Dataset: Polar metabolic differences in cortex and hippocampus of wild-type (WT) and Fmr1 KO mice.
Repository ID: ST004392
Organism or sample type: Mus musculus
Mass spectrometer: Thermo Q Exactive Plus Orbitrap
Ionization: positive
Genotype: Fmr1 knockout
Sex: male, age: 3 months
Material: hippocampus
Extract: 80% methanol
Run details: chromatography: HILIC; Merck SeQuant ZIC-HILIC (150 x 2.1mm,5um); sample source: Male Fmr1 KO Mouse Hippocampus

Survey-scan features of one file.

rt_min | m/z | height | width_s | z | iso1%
4.47 | 79.022 | 4.4e4 | 32 | - | -
4.47 | 116.034 | 3.9e4 | 12 | - | -
4.47 | 215.102 | 3.5e4 | 7 | - | -
4.47 | 249.185 | 3.5e4 | 10 | - | -
4.49 | 157.170 | 2.7e5 | 56 | - | -
4.49 | 203.111 | 1.5e5 | 42 | - | -
4.49 | 256.263 | 9.3e4 | 92 | - | -
4.49 | 152.057 | 7.2e4 | 35 | - | -
4.49 | 400.243 | 6.1e4 | 46 | - | -
4.49 | 136.086 | 6.0e4 | 45 | - | -
4.49 | 242.175 | 4.6e4 | 17 | - | -
4.49 | 223.096 | 3.9e4 | 14 | - | -
4.52 | 72.081 | 4.2e5 | 12 | - | -
4.52 | 95.061 | 4.1e5 | 12 | - | -
4.52 | 220.129 | 1.8e5 | 23 | - | -
4.52 | 271.092 | 1.2e5 | 20 | - | -
4.52 | 338.341 | 7.6e4 | 40 | - | -
4.52 | 183.101 | 4.5e4 | 17 | - | -
4.52 | 140.082 | 4.4e4 | 10 | - | -
4.52 | 186.124 | 4.1e4 | 19 | - | -
4.52 | 220.097 | 3.4e4 | 10 | - | -
4.54 | 184.097 | 5.4e5 | 38 | 1 | 10
4.54 | 119.086 | 4.0e5 | 6 | - | -
4.54 | 115.063 | 3.0e5 | 10 | - | -
4.54 | 258.074 | 2.7e5 | 27 | 1 | 15
4.54 | 251.200 | 6.1e4 | 39 | - | -
4.54 | 236.113 | 5.5e4 | 20 | - | -
4.54 | 314.269 | 5.3e4 | 27 | - | -
4.54 | 188.092 | 4.7e4 | 32 | - | -
4.57 | 90.055 | 3.9e5 | 42 | - | -
4.57 | 115.087 | 2.5e5 | 16 | - | -
4.57 | 220.107 | 1.8e5 | 36 | - | -
4.57 | 220.109 | 1.8e5 | 16 | - | -
4.57 | 114.062 | 1.7e5 | 14 | - | -
4.57 | 324.091 | 1.5e5 | 35 | - | -
4.57 | 96.045 | 1.2e5 | 30 | - | -
4.57 | 251.070 | 9.4e4 | 38 | - | -
4.57 | 159.065 | 8.6e4 | 29 | - | -
4.59 | 144.065 | 4.0e5 | 42 | - | -
4.59 | 221.115 | 9.7e4 | 32 | - | -
4.59 | 176.092 | 8.3e4 | 19 | - | -
4.59 | 279.231 | 4.3e4 | 13 | - | -
4.59 | 187.144 | 4.3e4 | 26 | - | -
4.61 | 325.154 | 1.8e5 | 20 | - | -
4.61 | 178.053 | 1.7e5 | 29 | - | -
4.61 | 212.105 | 9.7e4 | 30 | - | -
4.61 | 163.075 | 6.3e4 | 43 | - | -
4.61 | 186.076 | 6.2e4 | 75 | - | -
4.61 | 210.112 | 6.1e4 | 39 | - | -
4.61 | 222.149 | 6.1e4 | 58 | - | -
4.61 | 255.206 | 5.8e4 | 16 | - | -
4.61 | 237.196 | 5.2e4 | 27 | - | -
4.61 | 97.065 | 5.0e4 | 12 | - | -
4.61 | 126.128 | 4.1e4 | 12 | - | -
4.64 | 119.086 | 4.6e5 | 16 | - | -
4.64 | 227.125 | 2.9e5 | 17 | - | -
4.64 | 200.143 | 7.3e4 | 26 | - | -
4.64 | 100.040 | 6.5e4 | 27 | - | -
4.64 | 152.107 | 5.3e4 | 30 | - | -
4.64 | 223.950 | 5.2e4 | 13 | - | -
4.64 | 333.176 | 4.5e4 | 13 | - | -
4.64 | 172.146 | 4.4e4 | 45 | - | -
4.64 | 218.211 | 4.3e4 | 13 | - | -
4.64 | 260.072 | 4.2e4 | 7 | - | -
4.66 | 115.063 | 4.2e5 | 12 | - | -
4.66 | 279.093 | 3.7e5 | 10 | 1 | 23
4.66 | 530.529 | 2.1e5 | 9 | - | -
4.66 | 243.185 | 1.9e5 | 16 | - | -
4.66 | 183.186 | 1.9e5 | 10 | - | -
4.66 | 228.123 | 7.6e4 | 65 | - | -
4.66 | 219.135 | 6.6e4 | 20 | - | -
4.66 | 352.182 | 6.4e4 | 10 | - | -
4.66 | 222.112 | 5.8e4 | 13 | - | -
4.66 | 148.060 | 5.7e4 | 29 | - | -
4.66 | 85.051 | 3.9e4 | 14 | - | -
4.69 | 172.112 | 2.9e5 | 7 | - | -
4.69 | 278.038 | 2.8e5 | 10 | - | -
4.69 | 168.069 | 2.7e5 | 7 | - | -
4.69 | 290.074 | 2.3e5 | 10 | - | -
4.69 | 409.271 | 2.0e5 | 7 | - | -
4.69 | 136.048 | 1.2e5 | 19 | - | -
4.69 | 284.294 | 1.0e5 | 17 | - | -
4.69 | 226.082 | 1.0e5 | 22 | - | -
4.69 | 122.071 | 8.5e4 | 30 | - | -
4.69 | 784.398 | 7.7e4 | 17 | - | -
4.69 | 98.060 | 7.4e4 | 76 | - | -
4.69 | 368.424 | 7.3e4 | 10 | - | -
4.69 | 191.085 | 7.0e4 | 14 | - | -
4.69 | 121.065 | 6.2e4 | 30 | - | -
4.69 | 180.138 | 6.1e4 | 10 | - | -
4.69 | 167.154 | 6.0e4 | 22 | - | -
4.69 | 182.190 | 5.3e4 | 13 | - | -
4.69 | 136.076 | 4.9e4 | 10 | - | -
4.69 | 278.247 | 4.8e4 | 45 | - | -
4.69 | 225.196 | 4.3e4 | 12 | - | -
4.69 | 192.102 | 4.2e4 | 13 | - | -
4.71 | 114.062 | 1.9e5 | 20 | - | -
4.71 | 114.070 | 1.6e5 | 22 | - | -
4.71 | 785.067 | 7.2e4 | 9 | - | -
4.71 | 115.095 | 5.6e4 | 19 | - | -
4.71 | 118.069 | 4.5e4 | 22 | - | -
4.71 | 169.097 | 3.8e4 | 7 | - | -
4.73 | 120.086 | 9.5e4 | 20 | - | -
4.73 | 144.081 | 6.2e4 | 25 | - | -
4.73 | 168.032 | 5.4e4 | 13 | - | -
4.73 | 119.069 | 5.4e4 | 14 | - | -
4.73 | 182.048 | 5.3e4 | 30 | - | -
4.73 | 246.134 | 3.9e4 | 20 | - | -
4.76 | 72.081 | 4.6e5 | 14 | - | -
4.76 | 210.050 | 1.7e5 | 22 | - | -
4.76 | 181.053 | 1.1e5 | 25 | - | -
4.76 | 454.119 | 7.8e4 | 16 | - | -
4.76 | 204.087 | 6.8e4 | 27 | - | -
4.76 | 102.047 | 5.7e4 | 17 | - | -
4.76 | 191.111 | 5.3e4 | 10 | - | -
4.76 | 191.164 | 5.0e4 | 17 | - | -
4.76 | 148.076 | 5.0e4 | 20 | - | -
4.76 | 119.073 | 4.9e4 | 10 | - | -
4.76 | 92.058 | 4.9e4 | 32 | - | -
4.76 | 147.080 | 4.1e4 | 16 | - | -
4.76 | 404.217 | 3.9e4 | 7 | - | -
4.78 | 149.060 | 3.8e5 | 17 | - | -
4.78 | 138.055 | 2.7e5 | 20 | - | -
4.78 | 107.049 | 2.1e5 | 29 | - | -
4.78 | 298.114 | 1.7e5 | 26 | - | -
4.78 | 227.139 | 1.1e5 | 36 | - | -
4.78 | 126.022 | 1.1e5 | 17 | - | -
4.78 | 533.109 | 9.5e4 | 19 | - | -
4.78 | 227.970 | 9.3e4 | 13 | - | -
4.78 | 231.170 | 9.0e4 | 20 | - | -
4.78 | 105.070 | 8.9e4 | 26 | - | -
4.78 | 276.126 | 7.2e4 | 23 | - | -
4.78 | 118.082 | 6.8e4 | 59 | - | -
4.78 | 209.069 | 5.5e4 | 26 | - | -
4.78 | 208.133 | 3.5e4 | 23 | - | -
4.81 | 131.049 | 3.5e5 | 19 | - | -
4.81 | 215.094 | 8.8e4 | 37 | - | -
4.81 | 167.083 | 8.7e4 | 20 | - | -
4.81 | 138.103 | 8.2e4 | 16 | - | -
4.81 | 663.452 | 7.0e4 | 46 | - | -
4.81 | 190.086 | 6.9e4 | 29 | - | -
4.81 | 126.091 | 6.0e4 | 69 | - | -
4.81 | 190.014 | 5.0e4 | 13 | - | -
4.81 | 79.055 | 4.6e4 | 20 | - | -
4.83 | 271.143 | 3.6e5 | 22 | - | -
4.83 | 166.080 | 1.3e5 | 13 | - | -
4.83 | 255.145 | 1.0e5 | 43 | - | -
4.83 | 121.078 | 1.0e5 | 19 | - | -
4.83 | 93.070 | 8.9e4 | 29 | - | -
4.83 | 401.250 | 7.8e4 | 35 | - | -
4.83 | 456.065 | 7.5e4 | 14 | - | -
4.83 | 96.008 | 6.6e4 | 14 | - | -
4.83 | 226.024 | 6.2e4 | 14 | - | -
4.83 | 163.042 | 6.2e4 | 14 | - | -
4.83 | 283.128 | 6.0e4 | 26 | - | -
4.83 | 339.264 | 5.2e4 | 42 | - | -
4.85 | 132.066 | 1.9e5 | 38 | - | -
4.85 | 148.090 | 1.3e5 | 7 | - | -
4.85 | 212.087 | 1.1e5 | 38 | - | -
4.85 | 193.095 | 1.0e5 | 26 | - | -
4.85 | 371.032 | 7.4e4 | 20 | - | -
4.85 | 97.992 | 3.7e4 | 12 | - | -
4.88 | 146.165 | 3.4e5 | 19 | - | -
4.88 | 308.091 | 3.3e5 | 53 | - | -
4.88 | 267.058 | 2.1e5 | 17 | - | -
4.88 | 120.077 | 1.6e5 | 16 | - | -
4.88 | 214.099 | 1.4e5 | 46 | - | -
4.88 | 252.048 | 1.1e5 | 33 | - | -
4.88 | 114.038 | 1.0e5 | 20 | - | -
4.88 | 468.065 | 9.6e4 | 16 | - | -
4.88 | 330.073 | 8.9e4 | 33 | - | -
4.88 | 269.074 | 7.2e4 | 13 | - | -
4.88 | 170.117 | 6.1e4 | 72 | - | -
4.88 | 223.996 | 6.0e4 | 24 | - | -
4.88 | 215.048 | 4.6e4 | 19 | - | -
4.88 | 285.200 | 4.4e4 | 12 | - | -
4.88 | 136.076 | 4.3e4 | 7 | - | -
4.88 | 349.050 | 4.1e4 | 10 | - | -
4.90 | 302.124 | 2.5e5 | 13 | - | -
4.90 | 245.076 | 1.9e5 | 20 | - | -
4.90 | 301.139 | 1.2e5 | 16 | - | -
4.90 | 175.131 | 6.0e4 | 12 | - | -
4.90 | 346.046 | 5.7e4 | 20 | - | -
4.90 | 449.009 | 5.6e4 | 16 | - | -
4.90 | 362.085 | 4.9e4 | 13 | - | -
4.93 | 72.081 | 4.9e5 | 12 | - | -
4.93 | 202.014 | 1.4e5 | 19 | - | -
4.93 | 784.398 | 7.8e4 | 6 | - | -
4.93 | 785.067 | 6.8e4 | 10 | - | -
4.93 | 175.108 | 5.3e4 | 22 | - | -
4.93 | 261.121 | 5.0e4 | 29 | - | -
4.93 | 115.039 | 4.1e4 | 14 | - | -
4.95 | 330.059 | 2.0e5 | 32 | - | -
4.95 | 213.094 | 9.6e4 | 186 | - | -
4.95 | 305.014 | 7.9e4 | 33 | - | -
4.95 | 239.970 | 7.3e4 | 14 | - | -
4.95 | 334.113 | 5.3e4 | 10 | - | -
4.98 | 148.093 | 3.9e5 | 4 | - | -
4.98 | 137.035 | 2.0e5 | 22 | - | -
4.98 | 289.040 | 1.4e5 | 26 | - | -
